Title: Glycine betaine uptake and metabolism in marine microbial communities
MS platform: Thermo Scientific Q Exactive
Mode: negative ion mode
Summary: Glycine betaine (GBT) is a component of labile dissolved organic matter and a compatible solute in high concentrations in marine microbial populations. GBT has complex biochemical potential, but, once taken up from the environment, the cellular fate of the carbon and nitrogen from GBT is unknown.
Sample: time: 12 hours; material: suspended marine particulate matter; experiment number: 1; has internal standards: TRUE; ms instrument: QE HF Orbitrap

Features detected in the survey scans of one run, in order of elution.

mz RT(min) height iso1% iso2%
171.0666 7.20 3.9e5 - -
157.0509 7.20 3.4e5 - -
210.0781 7.20 1.3e5 - -
161.0823 7.20 1.2e5 - -
213.0730 7.20 1.1e5 - -
123.9009 7.20 1.0e5 - -
119.0602 7.20 7.3e4 - -
200.0937 7.20 5.9e4 - -
146.9723 7.22 1.2e5 - -
272.9721 7.23 8.0e4 - -
115.0137 7.23 5.4e4 - -
60.9788 7.25 1.0e5 - -
238.1276 7.25 6.8e4 - -
126.9860 7.26 2.6e5 - -
115.0388 7.26 1.3e5 - -
74.0234 7.26 8.9e4 - -
106.9796 7.30 9.5e4 - -
292.9303 7.30 5.7e4 - -
120.0555 7.31 6.3e5 - -
130.0399 7.31 4.8e5 - -
157.0510 7.31 4.7e5 - -
118.0399 7.31 4.6e5 - -
131.0352 7.31 4.6e5 - -
159.0667 7.31 3.9e5 - -
147.0666 7.31 3.2e5 - -
198.0779 7.31 2.4e5 - -
144.0556 7.31 2.3e5 - -
173.0823 7.31 2.1e5 - -
172.0619 7.31 2.0e5 - -
122.0347 7.31 2.0e5 - -
90.0085 7.31 1.9e5 - -
190.0727 7.31 1.8e5 - -
225.0888 7.31 1.7e5 - -
189.0773 7.31 1.6e5 - -
187.0615 7.31 1.5e5 - -
125.9936 7.31 1.4e5 - -
213.0882 7.31 1.2e5 - -
173.0459 7.31 1.1e5 - -
119.0239 7.31 1.1e5 - -
208.0610 7.31 1.0e5 - -
